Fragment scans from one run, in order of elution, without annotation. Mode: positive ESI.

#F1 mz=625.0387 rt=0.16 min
MZ | Rel. Int.
623.031 | 325
622.029 | 999
559.017 | 14
558.017 | 43
541.006 | 36
540.006 | 143
478.992 | 16
477.990 | 62
475.995 | 36
457.983 | 13
455.989 | 35
415.972 | 20
413.976 | 26
393.971 | 32
373.963 | 10
351.960 | 15
331.953 | 22
289.942 | 18

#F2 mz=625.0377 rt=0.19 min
MZ | Rel. Int.
623.032 | 322
622.029 | 999
559.021 | 16
558.017 | 49
541.009 | 36
540.006 | 139
478.992 | 12
477.989 | 59
475.994 | 31
455.989 | 23
415.970 | 17
413.977 | 18
393.973 | 32
331.952 | 24
290.926 | 10
289.944 | 12

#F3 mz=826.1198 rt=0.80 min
MZ | Rel. Int.
624.037 | 14
623.032 | 142
622.028 | 999
540.007 | 17
205.097 | 84
189.074 | 32
188.070 | 308
146.060 | 20

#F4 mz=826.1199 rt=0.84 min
MZ | Rel. Int.
624.032 | 21
623.032 | 132
622.029 | 999
540.005 | 17
205.096 | 75
189.074 | 34
188.070 | 303
146.060 | 24

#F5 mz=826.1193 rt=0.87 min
MZ | Rel. Int.
624.030 | 19
623.032 | 140
622.029 | 999
540.007 | 23
206.101 | 11
205.097 | 73
189.073 | 39
188.070 | 308
159.094 | 10
146.061 | 21

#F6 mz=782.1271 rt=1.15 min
MZ | Rel. Int.
678.988 | 35
638.172 | 32
623.025 | 49
622.028 | 182
607.139 | 30
587.203 | 36
514.445 | 36
462.923 | 30
447.014 | 36
445.067 | 32
368.651 | 31
357.052 | 32
221.090 | 33
207.099 | 30
204.082 | 29
161.110 | 121
145.085 | 34
144.081 | 999

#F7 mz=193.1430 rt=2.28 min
MZ | Rel. Int.
191.155 | 78
167.070 | 66
149.016 | 58
147.065 | 218
146.089 | 97
146.059 | 972
140.928 | 58
137.069 | 68
135.098 | 92
135.043 | 274
132.050 | 112
130.063 | 337
129.052 | 101
128.049 | 999
118.917 | 66
112.059 | 84
107.050 | 204
105.068 | 147

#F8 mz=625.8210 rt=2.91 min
MZ | Rel. Int.
624.033 | 236
623.031 | 999
622.028 | 273
559.018 | 29
558.012 | 27
542.005 | 22
541.008 | 138
540.007 | 62
478.996 | 28
477.990 | 37
476.994 | 20
475.991 | 20
458.990 | 15
456.987 | 17
455.992 | 16
415.970 | 29
413.978 | 28
393.972 | 24

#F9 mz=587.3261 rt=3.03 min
MZ | Rel. Int.
578.821 | 277
578.321 | 322
433.239 | 468
394.244 | 260
367.233 | 510
329.181 | 269
299.170 | 285
281.159 | 404
242.149 | 249
225.123 | 448
218.150 | 316
217.079 | 493
215.137 | 239
214.154 | 792
197.127 | 999
196.144 | 548
143.118 | 431
129.065 | 250

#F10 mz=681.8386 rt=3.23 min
MZ | Rel. Int.
623.033 | 129
622.030 | 999
540.010 | 90
499.204 | 130
371.159 | 89
365.135 | 92
319.126 | 89
313.118 | 116
306.137 | 91
287.137 | 102
257.125 | 98
253.092 | 92
216.156 | 93
215.150 | 95
214.082 | 107
210.085 | 94
159.094 | 119
129.103 | 116

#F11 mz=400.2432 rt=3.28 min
MZ | Rel. Int.
368.195 | 59
296.077 | 56
287.161 | 269
271.206 | 52
226.199 | 68
225.193 | 270
201.131 | 39
197.202 | 39
174.080 | 68
162.038 | 48
157.075 | 38
154.157 | 44
149.013 | 42
140.145 | 52
120.082 | 65
112.112 | 999
105.038 | 47
86.098 | 39

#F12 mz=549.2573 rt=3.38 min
MZ | Rel. Int.
519.272 | 106
333.193 | 115
273.132 | 101
270.159 | 99
270.107 | 90
269.126 | 105
246.116 | 101
231.097 | 151
230.128 | 137
193.098 | 101
183.093 | 98
175.118 | 124
159.092 | 266
147.049 | 110
146.096 | 92
137.078 | 143
136.076 | 999
120.084 | 103

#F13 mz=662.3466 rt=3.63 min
MZ | Rel. Int.
550.249 | 79
533.238 | 71
504.243 | 67
387.190 | 69
369.180 | 143
322.139 | 55
288.152 | 78
286.139 | 90
284.159 | 59
265.121 | 55
256.128 | 68
249.164 | 89
229.117 | 185
201.122 | 481
188.110 | 109
187.108 | 999
136.079 | 66
131.082 | 71

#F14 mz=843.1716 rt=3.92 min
MZ | Rel. Int.
747.417 | 157
735.859 | 75
735.362 | 91
635.320 | 330
634.316 | 999
604.300 | 107
590.292 | 99
533.268 | 352
462.237 | 165
342.175 | 79
262.148 | 329
228.135 | 122
226.084 | 102
203.067 | 224
200.137 | 220
175.121 | 150
120.082 | 124
110.069 | 81

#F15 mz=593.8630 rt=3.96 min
MZ | Rel. Int.
557.305 | 465
529.313 | 272
459.286 | 335
444.224 | 765
371.227 | 480
353.220 | 361
333.191 | 306
316.165 | 875
272.160 | 536
254.149 | 999
245.127 | 707
217.131 | 745
200.102 | 286
187.107 | 309
185.128 | 697
159.113 | 390
157.133 | 892
86.097 | 294

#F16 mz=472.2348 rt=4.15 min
MZ | Rel. Int.
469.316 | 140
454.248 | 55
453.338 | 65
451.309 | 66
423.309 | 61
357.222 | 60
314.112 | 52
290.082 | 99
284.126 | 72
271.101 | 66
217.075 | 64
184.108 | 97
183.103 | 999
182.094 | 65
174.010 | 52
167.082 | 53
159.119 | 111
147.118 | 55

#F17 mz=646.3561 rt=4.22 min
MZ | Rel. Int.
644.014 | 13
567.397 | 35
566.398 | 183
565.396 | 550
549.393 | 68
548.389 | 406
547.386 | 999
530.386 | 12
529.372 | 33
494.342 | 14
337.260 | 12
175.119 | 41
136.077 | 10
129.103 | 12
120.081 | 10

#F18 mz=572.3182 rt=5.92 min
MZ | Rel. Int.
572.315 | 33
482.275 | 54
481.266 | 73
480.273 | 279
337.228 | 60
336.231 | 159
286.067 | 196
268.059 | 36
256.266 | 84
240.257 | 38
239.256 | 142
238.252 | 999
207.006 | 105
184.039 | 50
171.008 | 41
152.070 | 45
142.032 | 59
109.033 | 51

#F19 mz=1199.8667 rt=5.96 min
MZ | Rel. Int.
809.583 | 17
808.575 | 81
807.573 | 154
434.294 | 56
433.292 | 251
417.286 | 31
416.285 | 245
415.281 | 999
414.267 | 13
413.265 | 48

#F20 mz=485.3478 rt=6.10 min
MZ | Rel. Int.
485.347 | 736
483.343 | 999
483.290 | 72
482.289 | 75
426.315 | 56
299.258 | 106
189.165 | 71
187.112 | 53
175.117 | 193
163.150 | 76
159.121 | 83
158.093 | 181
157.105 | 63
133.102 | 58
131.087 | 56
119.086 | 118
116.068 | 71
114.105 | 56

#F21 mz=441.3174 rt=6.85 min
MZ | Rel. Int.
441.317 | 999
439.331 | 85
397.325 | 101
349.271 | 148
245.187 | 88
217.193 | 83
205.159 | 135
189.161 | 144
171.116 | 120
163.149 | 114
160.076 | 94
158.058 | 108
145.102 | 95
135.117 | 82
133.100 | 160
132.037 | 88
115.036 | 195
109.104 | 150

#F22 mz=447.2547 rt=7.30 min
MZ | Rel. Int.
445.376 | 139
429.244 | 59
307.208 | 96
182.080 | 118
169.013 | 46
168.019 | 167
167.015 | 999
165.055 | 101
161.130 | 55
147.045 | 70
140.023 | 51
139.020 | 337
137.080 | 49
136.075 | 305
134.037 | 71
124.046 | 49
123.045 | 168
121.027 | 228

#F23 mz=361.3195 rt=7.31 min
MZ | Rel. Int.
361.320 | 999
359.352 | 40
343.312 | 57
334.349 | 59
333.324 | 80
311.192 | 44
293.282 | 81
273.252 | 40
268.914 | 41
191.070 | 40
166.075 | 40
164.095 | 86
163.029 | 56
159.115 | 43
151.090 | 47
149.109 | 40
122.058 | 50
107.079 | 40

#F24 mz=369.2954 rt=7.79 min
MZ | Rel. Int.
369.295 | 191
367.195 | 103
353.357 | 201
352.354 | 999
329.246 | 31
282.280 | 66
267.088 | 31
254.246 | 63
212.195 | 42
207.046 | 40
198.184 | 90
185.128 | 42
184.167 | 53
170.151 | 83
159.120 | 30
156.138 | 88
111.079 | 35
107.092 | 34

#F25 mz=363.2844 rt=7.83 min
MZ | Rel. Int.
363.283 | 999
201.010 | 146
194.995 | 145
191.002 | 200
189.001 | 167
186.986 | 157
185.007 | 354
177.019 | 145
171.010 | 142
169.018 | 254
167.000 | 301
158.995 | 140
157.016 | 248
156.995 | 205
153.993 | 176
149.010 | 242
142.979 | 156
140.982 | 274

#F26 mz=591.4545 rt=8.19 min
MZ | Rel. Int.
591.455 | 999
534.254 | 22
533.251 | 89
533.193 | 5
506.230 | 6
505.220 | 10
491.216 | 5
473.236 | 7
461.229 | 11
460.218 | 10
342.201 | 8
322.238 | 32
321.237 | 133
294.216 | 17
293.264 | 5
293.207 | 160
237.157 | 5
131.084 | 6

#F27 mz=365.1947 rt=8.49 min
MZ | Rel. Int.
203.019 | 174
199.022 | 251
191.002 | 269
189.006 | 999
187.001 | 169
185.008 | 532
183.029 | 216
182.991 | 206
174.990 | 405
170.992 | 587
169.013 | 211
167.033 | 207
157.016 | 211
156.978 | 160
155.000 | 155
153.020 | 280
151.004 | 158
149.010 | 173

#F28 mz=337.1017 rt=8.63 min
MZ | Rel. Int.
335.301 | 999
317.289 | 147
240.226 | 53
238.031 | 52
234.882 | 53
233.201 | 68
199.013 | 52
195.067 | 52
193.194 | 62
189.003 | 59
174.968 | 59
170.099 | 76
151.085 | 74
139.087 | 55
135.094 | 53
124.996 | 63
122.082 | 66
95.091 | 80

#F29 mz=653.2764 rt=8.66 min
MZ | Rel. Int.
653.276 | 601
599.217 | 99
598.220 | 285
597.216 | 999
543.150 | 47
542.156 | 180
541.152 | 761
485.093 | 90
410.062 | 64
409.059 | 585
385.154 | 76
352.999 | 239
329.094 | 279
273.031 | 55
255.024 | 61
197.000 | 49
147.114 | 125
99.027 | 95

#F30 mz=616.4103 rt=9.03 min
MZ | Rel. Int.
616.409 | 999
515.273 | 41
468.357 | 38
353.378 | 29
320.222 | 41
297.977 | 29
285.817 | 36
285.088 | 31
279.232 | 39
237.155 | 31
237.112 | 33
219.137 | 51
197.004 | 32
167.067 | 31
163.138 | 33
149.129 | 31
144.075 | 35
131.046 | 28

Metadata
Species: Mus musculus
MS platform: impact
Sample: method: C18 RP-UHPLC, Bruker Maxis Impact, positive ESI; health: healthy; extract: methanol-water (1:1); material: caecum tissue
Project: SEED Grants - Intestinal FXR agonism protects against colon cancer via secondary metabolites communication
